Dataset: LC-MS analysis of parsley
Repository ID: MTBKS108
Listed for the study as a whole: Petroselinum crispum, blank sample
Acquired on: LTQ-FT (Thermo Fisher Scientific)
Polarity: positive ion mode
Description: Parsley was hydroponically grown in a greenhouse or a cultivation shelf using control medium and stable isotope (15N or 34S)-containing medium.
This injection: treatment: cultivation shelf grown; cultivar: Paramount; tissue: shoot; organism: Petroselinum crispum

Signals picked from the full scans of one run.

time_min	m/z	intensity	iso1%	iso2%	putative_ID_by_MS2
32.87	557.1713	1.9e5	19	5
32.87	655.1847	1.5e5	27	6
33.26	450.1968	2.5e5	19	2
33.73	655.2703	5.6e5	27	6
33.79	451.1808	1.6e5	19	-
33.79	468.2074	1.4e5	24	-
33.83	651.2397	2.1e5	29	5
33.93	464.1761	5.1e5	18	2
33.93	893.2928	1.8e5	33	13
33.96	613.1760	6.8e5	28	4
33.96	595.1656	3.1e5	25	5
34.20	832.3447	2.7e5	33	8
34.20	339.0921	1.8e5	13	-
34.30	386.2018	7.5e5	13	2
34.36	754.3697	1.1e6	29	6
34.36	501.2178	2.1e5	19	-
34.36	633.2602	1.4e5	28	-
34.91	649.2913	2.1e5	29	5
34.91	325.1492	1.5e5	13	-
34.91	342.1757	1.4e5	13	-
35.32	597.1812	1.6e5	28	7
35.59	398.2020	2.0e5	16	-
35.65	400.1813	1.5e5	16	-
35.85	543.2546	3.7e5	23	4
35.92	487.2075	2.2e5	26	3
36.08	611.1605	8.9e5	25	4	C27H31O16+
36.15	344.1340	2.8e5	15	-
36.24	485.2221	2.8e6	17	2
36.31	817.2192	1.5e5	42	13
36.47	487.1922	4.0e5	20	2
36.53	641.1702	1.9e6	25	5
36.75	355.1024	1.6e5	18	-
36.81	595.1645	2.8e6	24	3
36.91	787.2068	8.4e5	36	9
37.08	480.2439	1.6e5	23	-
37.31	420.1861	1.0e6	15	1
37.31	822.3384	1.0e6	35	9
37.41	758.2692	4.4e5	35	7
37.47	801.2245	2.1e5	37	11
37.53	356.1162	3.5e5	16	4
37.59	697.1594	3.0e6	27	5
37.66	519.2436	4.2e5	23	3
37.72	831.2339	7.0e5	38	11
37.72	441.2331	2.4e5	22	-
38.05	727.1695	8.0e6	26	5
38.12	521.2019	3.4e5	28	-
38.18	771.2127	1.2e6	36	8
38.29	441.2326	1.6e6	15	1
38.29	458.2597	2.1e5	22	-
38.29	309.1908	1.7e5	11	-
38.54	801.2210	4.5e6	34	7
38.60	333.1909	1.8e5	16	-
38.70	430.2282	2.4e5	16	2
38.77	771.2134	2.3e5	33	9
38.83	697.1606	1.3e6	28	6
38.89	773.3959	5.1e5	39	9
38.93	387.2008	3.0e6	15	1
38.99	463.2175	1.8e5	21	-
39.16	727.1712	4.2e5	30	7
39.50	389.2168	3.6e5	17	-
39.63	571.2233	2.3e5	25	5
39.63	482.2596	1.6e5	21	-
39.82	452.1912	9.2e5	20	2
39.85	499.2383	6.0e5	21	2
40.16	389.2168	4.8e5	18	-
40.19	783.1600	1.2e6	33	7
40.22	363.1648	5.1e5	16	-
40.38	629.2650	3.8e5	25	-
40.38	813.2083	3.7e5	33	9
40.51	413.1078	3.5e5	19	-
40.51	340.1602	3.2e5	14	-
40.51	662.2865	2.7e5	29	7
40.51	305.1230	1.4e5	16	-
40.54	645.2600	8.1e5	26	5
40.57	813.1718	5.9e5	32	10
40.64	499.2385	2.2e5	22	-
40.76	496.1814	1.6e5	28	-
40.83	434.2019	2.8e5	18	2
40.96	455.2487	2.8e5	22	-
40.99	474.2544	2.7e5	19	-
40.99	480.2439	1.6e5	20	-
40.99	502.2858	1.4e5	20	-
41.02	495.1497	1.8e5	22	3
41.25	441.2329	2.4e5	18	-
41.35	553.2492	1.7e5	28	-
41.48	548.1432	2.0e5	22	4
41.71	363.1649	1.4e5	20	-
41.78	455.2488	1.8e5	21	-
41.81	599.1966	1.2e6	25	4
41.85	344.1339	3.3e5	-	-
41.88	436.2177	1.4e5	-	-
42.01	473.2017	3.4e5	23	3
42.04	456.1865	1.8e5	24	-
42.08	609.1454	1.6e5	31	-
42.19	611.1604	8.1e5	25	6
42.52	549.2541	5.8e5	23	3
42.67	690.2376	1.9e7	28	5
42.67	581.1509	1.8e5	31	-
42.70	1280.4270	1.8e5	61	24
42.74	429.1394	2.3e5	17	-
42.77	608.2192	5.2e5	26	4
42.86	503.1911	1.5e6	22	2
42.86	538.2287	1.9e5	27	-
42.89	704.2558	4.0e5	34	10
42.89	471.1500	1.9e5	22	-
42.92	1210.4374	1.8e5	77	26
42.95	690.2377	2.2e7	28	6
42.98	690.2183	9.9e5	35	6
43.01	734.2296	7.1e5	32	7
43.10	841.3512	2.5e5	44	13
43.36	395.1912	2.3e5	15	-
43.46	720.2487	2.2e6	30	6
43.51	503.2487	4.5e5	22	3
43.54	374.1447	1.8e5	17	-
43.62	734.2276	3.0e6	32	6
43.66	734.2030	1.7e5	35	7
43.66	1078.3069	1.4e5	55	16
43.75	345.0830	1.9e5	18	-
44.12	694.2189	3.8e5	31	-	C31H35FN9O5P2+
44.12	677.1927	2.1e5	28	-
44.28	680.1646	3.0e5	34	7
44.35	787.2076	5.9e5	36	10
44.38	465.2331	2.7e5	21	-
44.45	505.2638	2.0e6	20	2
44.45	373.2221	3.0e5	12	-
44.51	813.2086	3.2e5	37	10
44.54	764.2399	4.0e5	35	8
44.67	433.1129	2.1e5	24	-
44.70	781.2484	1.6e5	35	8
44.73	847.2301	2.0e5	44	12
44.76	817.2187	4.6e5	42	12
44.76	695.1457	4.5e5	29	7
44.83	430.1344	5.7e5	19	-
44.86	413.1078	1.0e6	19	2
44.86	845.2719	3.4e5	40	12
44.86	842.2354	2.6e5	38	12
44.89	825.2087	8.8e5	38	11
44.89	661.1612	1.7e5	39	8
44.89	497.1139	1.6e5	23	-
44.95	883.2505	9.5e5	39	11
44.95	900.2784	3.7e5	41	13
44.99	719.2035	4.6e5	32	7
44.99	555.1560	2.3e5	18	-
44.99	289.0916	1.8e5	17	-
45.02	471.1491	4.2e6	17	2
45.02	941.2927	1.4e6	42	14
45.02	307.1023	1.2e6	11	-
45.02	777.2451	8.5e5	36	10
45.02	516.2077	2.0e5	21	-
45.02	614.3249	1.5e5	-	-
45.05	488.1763	1.3e6	21	1
45.05	958.3200	5.4e5	47	16
45.05	613.1980	4.4e5	26	5
45.05	325.1130	2.0e5	12	-
45.09	697.1617	1.8e5	30	-
45.12	667.1506	1.1e6	29	6
45.12	289.0919	1.6e5	-	-
45.17	665.2822	6.1e5	33	6
45.23	1035.3000	6.1e5	56	20
45.23	977.2577	2.6e5	54	14
45.23	589.1922	1.5e5	30	-
45.26	271.0598	2.8e5	18	-
45.29	433.1707	2.7e5	19	-
45.35	1132.3165	2.3e5	-	-
45.41	565.1539	2.6e7	21	3
45.41	271.0602	4.1e5	18	-
45.50	1129.3029	3.8e6	53	19
45.71	993.2888	2.6e5	47	17
45.80	429.1393	3.0e5	21	-
45.80	599.1975	2.2e5	28	-
45.80	873.2100	1.7e5	44	15
45.80	446.1659	1.5e5	23	-
45.95	695.2930	2.6e5	34	8
45.99	1159.3152	2.3e5	65	23
46.05	1189.3257	6.2e5	61	23
46.46	595.1644	1.5e7	21	3	C27H31O15+
46.49	1189.3241	2.4e6	57	21
46.49	301.0707	2.5e5	-	-
46.71	373.2221	4.1e5	17	-
46.74	535.1085	1.5e5	27	-
46.89	651.1542	4.0e6	26	5
46.99	663.2665	1.9e5	40	7
47.05	565.1553	3.4e5	-	-
47.29	433.1127	8.4e5	19	2
47.38	737.2293	2.4e5	36	12
47.43	679.2970	1.8e6	31	6
47.43	900.3793	2.3e5	47	11
47.43	677.2826	1.6e5	39	54
47.49	653.1712	5.7e5	30	7
47.53	614.3517	1.6e5	-	-
47.56	937.4510	7.7e5	39	11
47.56	1119.3792	7.5e5	43	16
47.56	469.2283	6.5e5	17	2
47.56	486.2550	4.0e5	19	-
47.56	339.0923	2.2e5	11	-
47.65	1303.3149	6.8e5	31	9
47.65	614.3411	1.5e5	-	-
47.76	614.3278	1.7e5	-	-
47.76	552.8963	1.5e5	-	-
47.76	691.1190	1.4e5	-	-
47.78	271.0603	5.8e5	17	-
47.81	651.1537	7.6e7	29	5
47.81	517.7181	1.6e5	-	-
47.81	271.0585	1.6e5	11	-
47.86	651.1367	3.0e6	35	-
47.89	562.9520	1.6e5	-	-
47.89	691.1452	1.4e5	-	-
47.93	552.9054	1.6e5	-	-
47.93	691.1294	1.5e5	-	-
48.01	552.9130	1.4e5	-	-
48.08	1301.3073	3.0e6	58	-
48.12	1301.2209	1.8e5	68	26
48.30	1331.3193	9.1e5	62	31
48.33	598.2275	1.0e7	29	4
48.42	301.0707	1.4e5	18	-
48.49	457.2073	2.4e5	19	-
48.58	614.3150	1.5e5	-	-
48.65	681.1178	2.7e5	-	-
48.68	1361.3278	2.1e6	62	27
48.70	681.1646	3.2e7	25	5
48.70	301.0708	2.9e5	19	-
48.75	446.1660	1.0e6	18	3
48.81	857.2738	4.7e5	45	14
48.81	677.1939	2.6e5	30	9
48.83	429.1394	9.1e5	19	-
48.83	874.2998	4.2e5	48	12
48.83	411.1290	4.0e5	18	-
48.83	393.1183	2.1e5	23	-
48.83	962.2457	1.5e5	-	-
48.86	1109.3014	7.2e5	48	22
48.89	964.8254	1.5e5	-	-
48.92	679.2959	1.5e7	30	5
48.92	522.2243	1.6e5	30	-
48.95	647.2725	1.6e5	44	-
49.03	642.2185	2.6e6	33	-
49.25	737.1541	7.4e6	27	6
49.25	677.2830	2.2e5	38	-
49.36	459.2226	5.8e5	23	2
49.45	665.2082	4.3e5	32	6
49.51	651.1554	1.5e6	27	-
49.51	823.2297	6.3e5	36	11
49.80	553.1557	1.4e5	25	-
49.90	271.0599	1.8e5	12	-
50.01	519.1122	1.3e7	19	2
50.01	1037.2211	9.8e5	52	16
50.04	271.0601	2.2e5	18	-
50.13	767.1673	3.3e5	33	8
50.16	613.2701	1.2e6	26	5
50.16	630.2969	3.6e5	25	5
50.16	483.1347	1.7e5	18	-
50.25	555.2286	1.7e5	24	-
50.28	572.2551	1.8e5	25	-
50.39	598.2286	1.4e5	33	7
50.51	512.2704	1.8e5	22	-
50.54	679.1874	2.1e5	29	8
50.57	737.1923	6.7e5	35	7
50.64	654.2971	1.5e5	32	-
50.76	677.2812	1.3e6	34	6
50.79	693.2771	1.4e5	33	9
50.92	549.1229	4.2e6	23	3
50.95	1097.2422	3.9e5	52	20
51.24	857.2140	2.4e5	41	12
51.59	466.2647	1.8e5	-	-
51.65	751.2071	1.9e6	29	7
51.65	607.1660	5.2e5	28	5
51.65	693.1664	3.6e5	32	6
51.65	890.4968	1.8e5	48	15
51.72	717.4274	1.5e5	42	7
51.76	866.4958	1.0e6	36	10
51.76	557.2805	5.9e5	21	3
51.76	442.2647	5.7e5	17	-
51.76	689.3231	5.2e5	32	6
51.76	425.2382	2.7e5	16	-
51.76	849.4697	2.4e5	35	11
51.76	821.3654	1.5e5	38	-
51.76	981.5130	1.5e5	46	12
51.76	664.3138	1.5e5	59	-
51.79	902.3818	1.6e5	42	9
51.79	876.4287	1.6e5	69	-
51.91	425.0927	2.4e5	16	-
51.91	598.2709	1.8e5	28	6
51.94	721.2331	1.5e6	30	7
52.03	695.1813	1.1e6	27	6
52.26	827.2021	7.8e5	36	11
52.33	793.2184	1.9e5	38	13
52.39	579.2451	1.4e5	28	-
52.49	533.1952	1.7e5	29	5
52.52	797.1919	4.8e5	37	11
52.62	849.2447	1.8e5	38	11
53.08	1021.3184	4.2e5	46	15
53.20	635.1602	5.5e5	25	5
53.58	805.2189	1.5e5	40	-
53.73	655.1660	1.5e5	32	6
53.84	807.2314	5.3e6	33	7
54.37	625.1547	5.5e5	33	6
54.37	951.3493	1.7e5	49	14
54.54	837.2447	3.3e5	37	10
54.58	661.2865	1.9e5	34	7
54.75	619.2761	1.5e5	36	8
54.94	528.3016	2.0e5	23	4
55.00	617.1865	6.3e5	-	-
55.04	453.1393	1.4e5	24	-
55.11	559.1437	4.4e6	25	3
55.11	395.0971	8.6e5	17	2
55.11	1117.2843	6.0e5	55	21
55.11	951.3507	3.7e5	44	15
55.11	1134.3117	1.6e5	54	19
55.17	576.1712	6.5e5	29	4
55.17	618.1901	1.8e5	20	-
55.17	747.2505	1.4e5	37	-
55.20	654.0909	1.7e5	29	5
55.69	631.2763	2.7e5	39	6
55.82	655.1432	1.6e5	32	-
55.86	634.2131	1.7e6	30	6
55.89	1250.3966	4.9e5	69	27
55.89	617.1684	3.4e5	33	7
55.93	617.1855	7.9e6	27	5
55.93	453.1388	3.8e6	18	2
55.93	1233.3687	2.0e6	61	24
55.93	471.1497	1.9e6	20	2
55.93	1069.3193	1.3e6	57	18
55.93	905.2725	8.2e5	42	12
56.04	721.1985	2.7e5	37	-
56.07	1011.2777	1.2e6	51	16
56.07	1192.3532	3.7e5	63	25
56.07	1175.2543	2.1e5	59	29
56.10	1175.3252	2.5e6	59	21
56.10	847.2303	8.1e5	45	12
56.10	865.2418	1.9e5	38	21
56.16	614.3183	1.7e5	-	-
56.16	843.0972	1.6e5	-	-
56.16	552.8875	1.5e5	-	-
56.20	395.0907	1.7e5	-	-
56.23	517.7180	2.0e5	-	-
56.23	519.2119	1.7e5	-	-
56.23	750.2045	1.6e5	-	-
56.23	516.9742	1.6e5	-	-
56.23	959.6793	1.4e5	-	-
56.26	552.8710	2.2e5	-	-
56.26	964.8254	1.8e5	-	-
56.26	962.2456	1.7e5	-	-
56.26	967.4191	1.4e5	-	-
56.29	395.0969	5.5e6	16	1
56.29	576.1714	1.7e6	29	-
56.29	1119.2914	1.3e6	-	-
56.29	1183.2799	4.4e5	-	-
56.29	414.1114	3.4e5	-	-
56.29	1118.2225	3.0e5	-	-
56.29	614.3073	2.2e5	-	-
56.29	552.8788	1.9e5	-	-
56.29	691.0921	1.8e5	-	-
56.29	1348.3310	1.6e5	48	22
56.32	790.1915	1.1e6	25	7
56.32	436.1240	2.9e5	-	-
56.32	541.1345	2.1e5	29	-
56.32	562.9522	1.8e5	-	-
56.36	614.3271	2.6e5	-	-
56.36	552.8969	2.3e5	-	-
56.36	502.6359	1.6e5	-	-
56.36	614.7400	1.5e5	-	-
56.39	953.2351	1.8e6	46	15
56.39	1117.2187	5.3e5	-	-
56.39	789.1562	2.1e5	40	11
56.42	559.1441	8.3e6	24	3
56.42	1184.2836	2.9e5	-	-
56.46	1117.2814	7.4e6	52	-
56.46	789.1872	2.8e6	-	-
56.46	1120.2951	3.8e5	-	-
56.46	1347.3281	2.3e5	-	-
56.46	614.3194	2.0e5	-	-
56.46	552.8873	1.9e5	-	-
56.46	691.1041	1.8e5	-	-
56.49	413.1079	1.8e6	-	-
56.49	807.1992	7.7e5	38	12
56.55	1134.3122	9.0e5	58	23
56.55	614.3391	1.7e5	-	-
56.55	691.1235	1.5e5	-	-
56.55	552.9062	1.4e5	-	-
56.59	865.1751	1.6e5	83	-
56.67	654.0910	1.5e5	33	15
56.76	631.2763	2.3e5	37	-
56.92	833.2490	9.4e5	36	9
56.92	473.1441	3.8e5	25	3
56.99	651.1555	1.6e5	-	-
57.09	1191.2822	2.3e5	64	23
57.93	305.1018	5.8e5	14	1
57.93	490.1707	1.5e5	29	-
58.12	559.1446	2.3e5	32	-
58.15	735.2110	2.0e6	30	6
58.18	663.3019	9.2e5	33	6
58.86	735.2123	2.3e5	38	9
59.09	559.1442	5.8e5	29	3
59.09	645.2915	4.4e5	37	6
60.14	645.2902	5.8e6	29	5
60.14	613.2661	1.6e5	36	7
62.62	1112.1216	2.3e5	-	-
62.66	1111.8714	1.8e5	112	-
64.67	316.2843	4.4e5	16	1
65.09	649.3426	2.2e5	31	6
67.73	217.0494	2.0e5	12	-
